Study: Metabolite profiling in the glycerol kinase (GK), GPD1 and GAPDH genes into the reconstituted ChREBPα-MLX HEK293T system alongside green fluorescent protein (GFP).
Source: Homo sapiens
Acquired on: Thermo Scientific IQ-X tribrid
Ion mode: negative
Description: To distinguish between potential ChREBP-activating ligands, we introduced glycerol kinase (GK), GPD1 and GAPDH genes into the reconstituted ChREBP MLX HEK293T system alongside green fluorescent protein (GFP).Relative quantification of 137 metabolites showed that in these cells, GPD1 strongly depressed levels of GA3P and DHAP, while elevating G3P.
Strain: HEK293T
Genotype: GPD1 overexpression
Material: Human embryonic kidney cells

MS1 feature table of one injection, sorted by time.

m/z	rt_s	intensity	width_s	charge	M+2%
152.999	355	2.5e4	9	-	-
252.088	355	2.4e4	9	-	-
230.007	355	2.3e4	9	-	-
493.067	355	2.3e4	12	-	-
359.103	355	2.3e4	8	-	-
162.023	355	1.8e4	11	-	-
227.092	355	1.6e4	9	-	-
410.989	355	1.5e4	15	-	-
315.001	355	1.5e4	14	-	-
364.151	355	1.4e4	6	-	-
313.050	355	1.4e4	6	-	-
216.099	357	1.3e5	9	1	-
385.118	357	4.6e4	11	-	-
259.059	357	4.3e4	11	-	-
276.126	357	3.8e4	6	-	-
296.007	357	3.5e4	15	-	-
187.019	357	2.4e4	11	-	-
440.144	357	2.2e4	16	-	-
340.998	357	2.1e4	9	-	-
261.056	357	1.6e4	11	-	-
420.108	357	1.6e4	6	-	-
228.994	357	1.6e4	6	-	-
266.950	357	1.4e4	6	-	-
286.912	358	1.9e5	33	-	-
232.925	358	1.3e5	33	-	-
288.909	358	8.2e4	33	-	-
217.083	358	7.2e4	10	-	-
187.061	358	6.7e4	8	-	-
268.901	358	6.0e4	9	-	-
450.173	358	5.8e4	9	-	-
404.167	358	5.7e4	14	1	-
378.097	358	4.9e4	8	-	-
143.071	358	4.3e4	8	-	-
287.911	358	3.1e4	47	-	-
114.020	358	3.1e4	9	-	-
373.985	358	2.7e4	8	-	-
217.108	358	2.7e4	9	-	-
356.146	358	2.6e4	8	-	-
151.026	358	2.2e4	18	-	-
224.093	358	2.2e4	11	-	-
214.049	358	2.1e4	18	-	-
255.110	358	2.0e4	12	-	-
330.167	358	2.0e4	11	-	-
233.924	358	1.9e4	30	-	-
254.103	358	1.7e4	11	-	-
410.114	358	1.7e4	14	-	-
237.091	358	1.6e4	15	-	-
364.889	358	1.5e4	30	-	-
346.878	358	1.4e4	8	-	-
210.938	358	1.4e4	14	-	-
445.194	358	1.3e4	8	-	-
259.130	360	6.7e4	8	-	-
336.898	360	3.7e4	9	-	-
277.086	360	2.8e4	12	-	-
548.203	360	2.6e4	6	-	-
270.898	360	2.3e4	9	-	-
220.082	360	2.1e4	13	-	-
263.055	360	2.1e4	8	-	-
413.204	360	2.0e4	9	-	-
329.146	360	1.9e4	22	-	-
229.108	360	1.9e4	24	-	-
228.088	360	1.8e4	8	-	-
333.999	360	1.8e4	6	-	-
724.325	360	1.5e4	11	-	-
260.060	360	1.4e4	6	-	-
173.060	361	1.3e5	10	-	-
293.114	361	1.2e5	7	1	-
173.063	361	8.4e4	7	-	-
173.065	361	7.3e4	7	-	-
319.097	361	5.2e4	7	-	-
315.131	361	5.0e4	8	-	-
173.047	361	4.3e4	9	-	-
173.068	361	2.4e4	7	-	-
265.092	361	1.5e4	6	-	-
129.067	363	1.5e5	9	-	-
111.056	363	1.5e5	9	-	-
502.215	363	6.2e4	7	-	-
174.054	363	4.5e4	7	-	-
238.039	363	4.4e4	10	-	-
101.072	363	4.2e4	9	-	-
361.007	363	4.2e4	7	-	-
156.030	363	4.0e4	25	-	-
303.120	363	3.6e4	9	1	-
201.124	363	3.2e4	9	-	-
216.010	363	3.0e4	9	-	-
362.103	363	2.9e4	7	-	-
249.055	363	2.0e4	7	-	-
260.089	364	9.1e4	9	-	-
232.083	364	5.3e4	7	-	-
246.080	364	4.3e4	7	-	-
272.036	364	4.2e4	9	-	-
316.151	364	2.7e4	25	-	-
299.136	364	2.5e4	12	-	-
110.061	364	2.0e4	7	-	-
349.125	364	1.9e4	6	-	-
331.984	364	1.6e4	10	-	-
212.093	364	1.5e4	15	-	-
217.071	366	2.4e5	10	1	-
81.046	366	2.0e5	6	-	-
206.067	366	1.5e5	7	-	-
